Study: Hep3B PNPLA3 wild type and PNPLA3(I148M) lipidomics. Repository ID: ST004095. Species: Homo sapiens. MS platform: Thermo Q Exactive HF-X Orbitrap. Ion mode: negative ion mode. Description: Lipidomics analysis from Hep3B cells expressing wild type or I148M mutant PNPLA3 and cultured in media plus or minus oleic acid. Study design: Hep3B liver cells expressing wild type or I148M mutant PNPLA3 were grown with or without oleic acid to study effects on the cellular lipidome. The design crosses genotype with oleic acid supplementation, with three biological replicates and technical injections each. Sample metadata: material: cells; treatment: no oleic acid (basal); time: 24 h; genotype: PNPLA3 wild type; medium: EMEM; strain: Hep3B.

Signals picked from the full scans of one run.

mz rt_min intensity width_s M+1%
210.884 0.72 4.4e4 30 -
380.082 0.82 7.4e4 5 -
312.095 0.86 2.1e5 12 -
242.943 0.86 1.8e5 14 4
306.919 0.86 1.1e5 4 -
231.992 0.86 1.1e5 6 -
238.931 0.86 9.5e4 4 -
243.062 0.86 8.2e4 10 -
217.976 0.86 8.1e4 6 -
264.934 0.86 8.0e4 3 -
267.073 0.86 7.8e4 9 -
310.931 0.86 7.1e4 9 -
374.906 0.86 7.0e4 4 -
510.881 0.86 5.9e4 4 -
442.894 0.86 5.9e4 4 -
332.922 0.86 5.7e4 4 -
578.868 0.86 5.6e4 7 -
289.068 0.86 5.1e4 10 -
400.909 0.86 4.6e4 5 -
249.022 0.86 4.2e4 7 -
714.844 0.86 3.6e4 8 -
646.857 0.86 3.5e4 9 -
328.979 0.88 3.1e5 6 14
226.966 0.88 2.8e5 7 15
452.923 0.88 2.3e5 7 -
520.910 0.88 2.2e5 8 9
588.897 0.88 1.9e5 8 12
294.953 0.88 1.3e5 7 -
656.885 0.88 1.2e5 7 -
202.928 0.88 1.1e5 5 -
362.941 0.88 8.6e4 6 -
724.873 0.88 7.3e4 8 -
792.860 0.88 6.6e4 7 -
369.044 0.88 5.9e4 7 15
298.943 0.88 5.7e4 7 -
604.871 0.88 4.1e4 6 -
536.884 0.88 3.6e4 4 -
248.902 0.89 1.3e5 9 -
222.878 0.92 8.9e4 10 -
251.096 0.92 6.1e4 7 -
351.124 0.94 1.3e5 7 23
257.082 0.94 6.8e4 8 -
238.072 0.94 5.0e4 7 -
211.076 0.94 4.4e4 7 -
259.097 0.94 4.4e4 9 -
239.092 0.94 3.9e4 8 -
224.880 0.94 3.4e4 10 -
429.080 0.96 3.0e5 6 28
447.134 0.96 2.0e5 6 20
517.202 0.96 1.8e5 9 41
333.113 0.96 1.5e5 11 24
335.129 0.96 8.7e4 6 24
623.244 0.96 8.5e4 8 59
228.160 0.96 7.1e4 7 -
922.481 0.96 6.2e4 9 59
220.877 0.96 5.6e4 10 -
218.877 0.96 3.9e4 10 -
304.109 0.96 3.9e4 6 -
631.195 0.96 3.7e4 10 46
729.286 0.96 3.7e4 8 62
441.171 0.96 3.6e4 10 44
221.878 0.96 3.4e4 9 -
419.111 0.97 1.6e5 10 25
211.097 0.97 1.2e5 8 8
439.155 0.97 6.2e4 8 27
216.879 0.97 5.8e4 8 -
219.878 0.97 5.7e4 10 -
229.087 0.97 5.5e4 9 -
525.153 0.99 9.7e4 11 45
473.182 0.99 6.6e4 9 -
543.073 0.99 6.0e4 7 38
285.077 1.00 2.6e5 9 19
255.066 1.00 5.1e4 11 20
329.233 1.00 4.6e4 9 -
679.135 1.00 3.5e4 17 -
491.192 1.02 1.6e5 10 26
295.155 1.02 1.2e5 9 17
445.186 1.02 6.3e4 8 -
213.055 1.02 5.0e4 13 -
221.082 1.02 4.1e4 9 -
514.893 1.02 3.4e4 17 -
446.906 1.02 3.4e4 101 -
253.144 1.05 3.8e4 11 -
505.049 1.08 5.0e4 6 31
258.077 1.08 4.1e4 8 -
559.179 1.08 3.6e4 7 -
401.179 1.10 6.9e4 8 25
310.174 1.10 4.5e4 9 -
210.884 1.11 1.5e5 11 -
423.164 1.11 1.3e5 8 23
212.881 1.11 1.1e5 10 -
271.016 1.13 1.4e5 11 -
314.112 1.13 7.9e4 141 -
365.107 1.13 7.1e4 6 15
459.202 1.13 5.3e4 10 32
475.197 1.13 3.7e4 11 19
239.129 1.14 1.3e5 8 15
232.986 1.14 1.0e5 9 -
407.169 1.14 7.2e4 7 26
579.067 1.14 4.3e4 7 -
235.170 1.14 4.2e4 9 -
333.135 1.14 3.5e4 4 -
236.105 1.16 7.3e4 9 15
239.067 1.16 3.9e4 6 -
499.172 1.16 3.8e4 9 -
297.153 1.17 2.2e5 7 21
221.154 1.17 5.5e4 8 22
431.184 1.17 3.8e4 9 -
356.075 1.21 8.5e4 8 19
236.141 1.21 3.9e4 8 -
387.286 1.24 1.7e5 8 19
308.075 1.24 5.9e4 9 -
241.144 1.25 5.8e4 8 16
243.160 1.29 3.7e4 11 28
278.140 1.30 3.6e4 10 -
293.139 1.33 9.0e4 10 16
267.144 1.33 5.7e4 6 -
433.140 1.35 2.6e5 5 29
388.155 1.35 1.2e5 12 25
354.204 1.36 4.3e4 7 -
397.226 1.41 1.1e5 10 23
280.155 1.41 5.9e4 11 -
502.148 1.42 5.0e4 13 36
325.184 1.51 3.3e5 15 20
279.164 1.52 3.5e4 8 -
586.315 1.54 6.5e4 9 40
498.263 1.57 1.3e5 6 27
619.289 1.57 4.7e4 6 31
481.257 1.57 4.1e4 8 26
315.254 1.60 5.3e4 15 -
221.154 1.62 4.4e4 10 -
421.226 1.62 3.7e4 7 29
415.318 1.63 6.4e4 8 23
346.145 1.66 5.0e4 10 -
397.226 1.71 2.0e5 6 20
433.181 1.71 6.6e4 14 35
512.299 1.74 3.0e5 9 26
441.252 1.74 1.1e5 7 22
452.278 1.74 5.2e4 8 21
339.200 1.76 1.6e5 26 22
391.285 1.76 9.1e4 13 25
557.288 1.76 6.7e4 6 26
424.247 1.78 9.0e4 7 27
485.279 1.78 5.1e4 7 27
612.331 1.79 5.2e4 14 41
524.278 1.82 2.1e5 7 32
250.145 1.85 8.2e4 10 16
588.331 1.87 1.6e5 11 31
450.262 1.89 1.7e5 8 26
478.294 1.89 5.1e4 11 26
564.330 1.93 9.2e4 18 33
471.267 1.95 9.9e4 7 29
552.273 1.95 4.8e4 6 36
476.278 1.96 6.6e4 6 26
528.273 2.06 7.0e4 7 32
483.273 2.07 2.0e5 7 25
526.315 2.10 1.5e5 9 30
614.346 2.10 3.5e4 9 32
264.160 2.14 1.6e5 17 16
337.205 2.14 1.5e5 7 18
438.263 2.14 6.2e4 6 19
378.153 2.14 3.7e4 17 -
451.126 2.25 7.5e4 11 28
552.331 2.25 5.8e4 11 31
464.278 2.29 5.0e4 8 26
590.346 2.34 4.5e4 20 -
381.232 2.36 1.1e5 6 22
699.380 2.43 5.7e4 6 39
495.188 2.45 3.3e5 5 32
381.195 2.45 5.8e4 7 23
417.172 2.45 3.4e4 8 -
473.282 2.46 3.3e5 6 31
425.258 2.49 7.9e4 6 32
210.969 2.49 7.2e4 107 -
676.306 2.54 7.8e4 9 -
670.288 2.54 6.0e4 8 -
744.293 2.54 4.5e4 10 -
301.100 2.55 5.2e4 7 -
271.016 2.57 1.9e5 26 -
1035.662 2.57 7.5e4 9 -
376.067 2.57 6.5e4 25 -
359.071 2.57 5.9e4 16 -
738.275 2.57 4.9e4 4 -
207.088 2.57 4.7e4 8 -
812.279 2.57 4.2e4 5 -
608.318 2.58 2.9e5 10 33
299.919 2.58 2.1e5 18 -
255.233 2.58 1.1e5 13 -
947.611 2.58 7.8e4 5 -
540.101 2.58 7.3e4 10 -
280.055 2.58 4.4e4 13 -
243.160 2.58 3.9e4 21 -
407.169 2.58 3.8e4 14 -
291.033 2.58 3.8e4 13 -
275.076 2.60 1.0e5 27 -
401.082 2.60 5.3e4 24 -
239.092 2.60 3.8e4 17 -
520.265 2.61 1.9e5 7 23
302.832 2.61 4.1e4 10 -
216.879 2.61 3.5e4 15 -
212.979 2.63 2.8e5 25 -
441.247 2.63 7.3e4 15 -
588.253 2.63 6.8e4 6 -
264.934 2.63 5.1e4 20 -
321.210 2.64 1.2e5 5 -
515.262 2.64 6.9e4 12 -
297.059 2.64 6.0e4 20 -
214.466 2.66 1.2e5 17 -
599.217 2.66 4.4e4 5 -
573.138 2.66 4.3e4 6 100
256.955 2.66 4.3e4 22 -
301.100 2.66 4.1e4 14 -
232.986 2.67 1.7e5 25 -
249.963 2.67 1.3e5 25 -
384.935 2.67 8.2e4 26 -
512.363 2.67 7.7e4 10 -
269.212 2.67 4.5e4 16 -
387.103 2.67 4.3e4 24 -
262.075 2.67 4.1e4 47 -
506.325 2.69 1.9e5 13 34
203.060 2.69 4.6e4 30 -
242.176 2.69 3.7e4 10 -
641.377 2.71 2.3e5 8 40
709.365 2.71 7.1e4 9 -
473.282 2.71 4.2e4 6 -
703.348 2.72 4.7e4 11 -
281.248 2.73 4.5e4 10 -
621.312 2.73 4.0e4 5 -
573.647 2.73 3.6e4 6 -
1013.729 2.75 4.5e4 5 -
215.128 2.75 3.8e4 10 -
566.373 2.75 3.8e4 8 -
288.293 2.77 7.2e4 10 -
348.954 2.77 4.3e4 26 -
315.254 2.77 3.9e4 6 -
553.325 2.78 1.2e5 8 -
638.367 2.78 8.0e4 18 -
546.281 2.78 6.5e4 7 -
430.069 2.78 3.5e4 8 -
344.979 2.80 4.1e4 14 -
550.315 2.81 6.1e4 9 -
491.262 2.84 1.5e5 12 -
681.296 2.92 4.2e4 7 -
301.217 2.94 3.5e4 10 -
339.233 2.97 5.6e4 12 -
524.336 3.02 1.4e5 12 27
599.320 3.12 3.3e5 6 31
436.283 3.12 1.1e5 7 29
666.399 3.13 4.0e4 24 -
511.304 3.15 9.5e4 9 27
526.351 3.18 1.2e5 13 25
438.299 3.19 5.0e4 7 35
494.325 3.21 5.5e4 11 25
524.299 3.23 6.4e4 14 31
365.237 3.23 4.1e4 6 -
271.228 3.24 1.0e5 7 17
466.294 3.26 2.7e5 8 26
462.299 3.27 3.5e4 8 23
552.367 3.30 3.6e4 12 34
664.420 3.32 5.0e4 8 32
580.362 3.32 4.6e4 13 37
492.310 3.38 3.4e4 9 30
511.304 3.43 5.3e4 8 31
327.233 3.48 1.6e5 11 20
555.155 3.61 4.4e4 7 37
353.143 3.67 4.3e4 9 21
253.217 3.67 4.1e4 8 -
303.233 3.78 7.5e4 11 31
694.430 3.83 2.2e5 23 35
443.262 3.83 5.6e4 9 -
720.446 3.89 3.5e4 13 -
902.282 3.93 3.8e4 10 -
285.207 3.93 3.4e4 8 -
555.154 3.97 7.6e4 5 35
568.111 3.97 6.0e4 8 106
1092.728 3.97 4.5e4 6 -
568.600 3.97 4.1e4 8 -
636.349 3.98 3.3e5 11 40
704.337 3.98 1.1e5 12 36
698.320 3.98 6.5e4 10 -
470.281 3.98 6.2e4 10 -
212.964 3.98 4.8e4 83 -
340.203 3.98 4.1e4 24 -
568.124 3.98 3.7e4 11 -
219.878 3.98 3.5e4 75 -
564.432 4.00 4.5e4 14 -
572.333 4.00 4.1e4 13 -
214.462 4.01 1.1e5 14 -
1091.725 4.01 7.9e4 12 -
430.069 4.01 5.0e4 13 -
368.961 4.01 4.7e4 12 -
407.169 4.01 4.6e4 6 -
301.100 4.01 4.4e4 34 -
766.307 4.01 4.0e4 11 -
299.919 4.03 1.2e5 14 -
207.088 4.03 5.1e4 16 -
359.071 4.03 4.9e4 13 -
834.294 4.03 4.4e4 12 -
239.092 4.03 3.6e4 15 -
256.955 4.03 3.4e4 17 -
232.986 4.04 2.7e5 19 -
548.297 4.04 2.3e5 8 30
469.278 4.04 2.1e5 14 -
271.016 4.04 1.8e5 33 -
283.264 4.04 1.3e5 8 -
384.935 4.04 1.2e5 23 -
401.291 4.04 9.0e4 11 -
1003.673 4.04 8.5e4 6 -
616.284 4.04 6.9e4 7 -
772.324 4.04 6.1e4 15 -
610.267 4.04 5.5e4 7 -
684.271 4.04 5.4e4 4 -
264.934 4.04 4.6e4 16 -
280.983 4.04 4.5e4 9 -
483.394 4.04 4.1e4 5 -
302.828 4.04 3.8e4 7 -
477.254 4.04 3.7e4 8 -
212.979 4.06 3.2e5 21 -
348.954 4.06 5.1e4 21 -
594.377 4.07 2.4e5 13 37
295.228 4.09 3.7e4 14 -
506.325 4.15 1.9e5 9 33
578.346 4.31 4.4e4 20 33
582.378 4.54 7.5e4 14 36
552.367 4.73 7.2e4 17 34
464.314 4.79 1.9e5 9 30
582.378 4.93 1.6e5 13 33
554.383 4.93 8.3e4 17 31
466.330 4.93 5.8e4 9 31
299.259 4.93 4.9e4 9 28
494.325 5.01 5.3e4 8 29
635.416 5.17 7.9e4 6 40
299.919 5.24 4.4e4 14 -
355.158 5.27 1.4e5 13 -
304.914 5.27 5.6e4 26 -
481.332 5.27 5.4e4 16 31
371.153 5.27 4.3e4 13 -
716.616 5.27 3.8e4 24 -
255.233 5.29 1.9e5 6 20
400.156 5.29 6.1e4 14 -
452.923 5.29 5.2e4 23 -
212.881 5.29 4.6e4 14 -
727.648 5.29 4.2e4 8 -
271.016 5.30 1.8e5 28 -
473.282 5.30 6.9e4 7 44
207.088 5.30 5.8e4 26 -
407.169 5.32 4.1e4 19 -
760.586 5.33 4.8e4 18 -
250.964 5.35 3.8e4 25 -
214.461 5.36 5.2e4 27 -
348.954 5.39 5.3e4 27 -
232.986 5.41 2.2e5 24 -
839.619 5.41 1.4e5 17 53
861.592 5.41 1.0e5 23 -
368.961 5.41 8.4e4 21 -
426.171 5.41 8.0e4 12 26
759.592 5.41 3.9e4 21 -
781.529 5.41 3.5e4 9 -
381.174 5.42 1.5e5 12 32
378.918 5.44 1.2e5 25 -
446.906 5.44 8.9e4 23 -
715.613 5.44 7.5e4 22 -
221.154 5.44 3.7e4 18 -
372.901 5.44 3.6e4 9 -
829.592 5.44 3.5e4 20 79
742.632 5.46 1.6e5 23 51
316.948 5.46 1.1e5 23 -
264.934 5.46 8.4e4 17 -
520.910 5.46 7.7e4 22 -
310.931 5.46 7.3e4 27 -
514.893 5.46 6.6e4 25 -
758.588 5.46 6.4e4 14 -
582.880 5.46 6.3e4 17 -
300.975 5.46 5.7e4 22 -
440.888 5.46 5.0e4 18 -
637.432 5.46 4.6e4 6 -
576.863 5.46 4.2e4 24 -
508.876 5.46 4.1e4 26 -
262.075 5.46 3.8e4 16 -
811.582 5.47 1.6e5 23 59
737.580 5.47 9.7e4 19 42
294.950 5.47 6.0e4 23 -
397.169 5.47 5.3e4 12 -
327.254 5.47 5.1e4 8 35
357.280 5.47 4.9e4 12 -
618.851 5.49 3.7e4 16 -
533.292 5.95 4.2e4 6 29
596.393 6.06 1.8e5 15 34
534.356 6.06 9.2e4 8 28
508.341 6.09 2.3e5 8 28
859.588 6.18 2.8e5 17 58
735.582 6.18 2.3e5 16 47
726.645 6.20 1.4e5 18 -
743.595 6.20 5.8e4 17 55
812.586 6.20 5.4e4 13 -
716.617 6.20 3.7e4 15 -
738.583 6.22 3.8e4 21 -
214.459 6.23 4.0e4 8 -
725.642 6.25 2.9e5 19 -
742.632 6.25 1.4e5 18 51
